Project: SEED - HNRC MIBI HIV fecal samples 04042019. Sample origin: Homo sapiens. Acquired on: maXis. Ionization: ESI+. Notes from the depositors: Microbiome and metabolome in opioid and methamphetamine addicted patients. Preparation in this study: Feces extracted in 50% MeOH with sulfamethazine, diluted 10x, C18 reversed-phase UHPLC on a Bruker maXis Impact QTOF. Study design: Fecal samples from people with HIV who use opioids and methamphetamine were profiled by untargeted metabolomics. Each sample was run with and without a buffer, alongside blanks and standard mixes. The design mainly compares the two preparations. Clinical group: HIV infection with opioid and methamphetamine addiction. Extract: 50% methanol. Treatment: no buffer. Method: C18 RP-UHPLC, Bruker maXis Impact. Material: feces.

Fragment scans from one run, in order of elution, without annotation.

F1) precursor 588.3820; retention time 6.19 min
<data>
<p mz="89.0644" intensity="5"/>
<p mz="133.0929" intensity="9"/>
<p mz="144.0836" intensity="5"/>
<p mz="166.0984" intensity="3"/>
<p mz="177.1202" intensity="4"/>
<p mz="316.2032" intensity="52"/>
<p mz="317.2060" intensity="8"/>
<p mz="393.2295" intensity="2"/>
<p mz="481.2892" intensity="3"/>
<p mz="525.3145" intensity="4"/>
<p mz="569.3431" intensity="4"/>
<p mz="585.3686" intensity="3"/>
<p mz="588.3796" intensity="100"/>
</data>

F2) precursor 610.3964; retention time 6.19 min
<data>
<p mz="89.0638" intensity="6"/>
<p mz="90.0601" intensity="2"/>
<p mz="133.0923" intensity="10"/>
<p mz="144.0836" intensity="5"/>
<p mz="166.0979" intensity="4"/>
<p mz="177.1212" intensity="6"/>
<p mz="188.1122" intensity="2"/>
<p mz="316.2027" intensity="18"/>
<p mz="317.2076" intensity="3"/>
<p mz="393.2320" intensity="2"/>
<p mz="437.2595" intensity="1"/>
<p mz="481.2878" intensity="4"/>
<p mz="525.3163" intensity="4"/>
<p mz="539.3104" intensity="2"/>
<p mz="569.3432" intensity="3"/>
<p mz="607.3840" intensity="3"/>
<p mz="607.8871" intensity="2"/>
<p mz="610.3945" intensity="100"/>
</data>

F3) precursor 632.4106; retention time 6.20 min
<data>
<p mz="87.0478" intensity="2"/>
<p mz="89.0647" intensity="4"/>
<p mz="133.0927" intensity="11"/>
<p mz="144.0847" intensity="6"/>
<p mz="166.0993" intensity="3"/>
<p mz="177.1206" intensity="4"/>
<p mz="188.1107" intensity="3"/>
<p mz="221.1487" intensity="2"/>
<p mz="393.2289" intensity="2"/>
<p mz="438.2609" intensity="2"/>
<p mz="481.2864" intensity="3"/>
<p mz="509.3972" intensity="2"/>
<p mz="525.3186" intensity="3"/>
<p mz="553.3443" intensity="4"/>
<p mz="583.3422" intensity="2"/>
<p mz="629.3995" intensity="2"/>
<p mz="629.9008" intensity="3"/>
<p mz="632.4080" intensity="100"/>
</data>

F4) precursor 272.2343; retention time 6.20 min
<data>
<p mz="67.0571" intensity="4"/>
<p mz="71.0882" intensity="5"/>
<p mz="81.0728" intensity="9"/>
<p mz="85.1045" intensity="6"/>
<p mz="90.0585" intensity="100"/>
<p mz="95.0892" intensity="25"/>
<p mz="109.1056" intensity="10"/>
</data>

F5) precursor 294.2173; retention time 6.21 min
<data>
<p mz="82.0005" intensity="5"/>
<p mz="112.0419" intensity="26"/>
<p mz="217.0611" intensity="3"/>
<p mz="223.1487" intensity="7"/>
<p mz="224.1474" intensity="4"/>
<p mz="241.1656" intensity="3"/>
<p mz="242.1558" intensity="6"/>
<p mz="254.2190" intensity="4"/>
<p mz="265.1743" intensity="4"/>
<p mz="266.1882" intensity="17"/>
<p mz="267.1943" intensity="14"/>
<p mz="276.2060" intensity="4"/>
<p mz="284.2052" intensity="10"/>
<p mz="285.2068" intensity="10"/>
<p mz="288.2018" intensity="4"/>
<p mz="294.2176" intensity="100"/>
</data>

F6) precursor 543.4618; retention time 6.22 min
<data>
<p mz="90.0585" intensity="91"/>
<p mz="183.1823" intensity="13"/>
<p mz="272.2343" intensity="100"/>
<p mz="273.2377" intensity="19"/>
</data>

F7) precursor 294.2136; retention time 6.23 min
<data>
<p mz="81.9990" intensity="5"/>
<p mz="96.9982" intensity="3"/>
<p mz="97.9929" intensity="3"/>
<p mz="112.0403" intensity="21"/>
<p mz="223.1442" intensity="10"/>
<p mz="224.1465" intensity="5"/>
<p mz="225.1508" intensity="3"/>
<p mz="241.1555" intensity="3"/>
<p mz="242.1623" intensity="3"/>
<p mz="252.1041" intensity="3"/>
<p mz="260.1715" intensity="3"/>
<p mz="266.1870" intensity="16"/>
<p mz="267.1892" intensity="8"/>
<p mz="276.2011" intensity="3"/>
<p mz="284.1962" intensity="11"/>
<p mz="285.2045" intensity="6"/>
<p mz="288.1913" intensity="3"/>
<p mz="294.2126" intensity="100"/>
</data>

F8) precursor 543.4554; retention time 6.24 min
<data>
<p mz="90.0574" intensity="100"/>
<p mz="109.1042" intensity="4"/>
<p mz="183.1801" intensity="14"/>
<p mz="272.2309" intensity="98"/>
<p mz="273.2343" intensity="19"/>
</data>

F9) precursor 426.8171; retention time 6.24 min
<data>
<p mz="90.0573" intensity="47"/>
<p mz="223.1439" intensity="25"/>
<p mz="241.1548" intensity="16"/>
<p mz="243.1677" intensity="5"/>
<p mz="259.1650" intensity="12"/>
<p mz="266.1881" intensity="93"/>
<p mz="267.1910" intensity="17"/>
<p mz="272.2330" intensity="12"/>
<p mz="284.1989" intensity="98"/>
<p mz="285.2031" intensity="15"/>
<p mz="302.2097" intensity="51"/>
<p mz="303.2125" intensity="7"/>
<p mz="310.1787" intensity="100"/>
<p mz="311.1833" intensity="22"/>
<p mz="328.1898" intensity="89"/>
<p mz="329.1927" intensity="12"/>
<p mz="346.2014" intensity="15"/>
<p mz="399.2287" intensity="12"/>
</data>

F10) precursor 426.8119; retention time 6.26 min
<data>
<p mz="90.0561" intensity="52"/>
<p mz="223.1422" intensity="22"/>
<p mz="241.1531" intensity="12"/>
<p mz="259.1638" intensity="8"/>
<p mz="266.1841" intensity="87"/>
<p mz="267.1898" intensity="13"/>
<p mz="272.2276" intensity="13"/>
<p mz="284.1956" intensity="86"/>
<p mz="285.1989" intensity="16"/>
<p mz="302.2054" intensity="41"/>
<p mz="303.2079" intensity="10"/>
<p mz="310.1750" intensity="100"/>
<p mz="311.1773" intensity="18"/>
<p mz="320.2166" intensity="6"/>
<p mz="328.1862" intensity="88"/>
<p mz="329.1894" intensity="14"/>
<p mz="346.1968" intensity="17"/>
<p mz="399.2227" intensity="12"/>
</data>

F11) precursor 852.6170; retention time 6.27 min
<data>
<p mz="310.1757" intensity="14"/>
<p mz="316.1923" intensity="100"/>
<p mz="328.1864" intensity="13"/>
<p mz="399.2244" intensity="7"/>
<p mz="537.4064" intensity="5"/>
<p mz="581.3952" intensity="77"/>
<p mz="582.3979" intensity="26"/>
<p mz="583.4018" intensity="5"/>
<p mz="757.4861" intensity="29"/>
<p mz="758.4907" intensity="12"/>
</data>

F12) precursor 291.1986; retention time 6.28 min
<data>
<p mz="112.0370" intensity="9"/>
<p mz="128.0048" intensity="12"/>
<p mz="142.9911" intensity="11"/>
<p mz="223.1396" intensity="39"/>
<p mz="225.1557" intensity="13"/>
<p mz="241.1510" intensity="28"/>
<p mz="242.1518" intensity="8"/>
<p mz="243.1664" intensity="13"/>
<p mz="254.2153" intensity="9"/>
<p mz="259.1622" intensity="16"/>
<p mz="261.1765" intensity="10"/>
<p mz="264.1681" intensity="7"/>
<p mz="266.1824" intensity="92"/>
<p mz="267.1830" intensity="17"/>
<p mz="270.1770" intensity="7"/>
<p mz="282.1775" intensity="9"/>
<p mz="284.1924" intensity="100"/>
<p mz="285.1956" intensity="13"/>
</data>
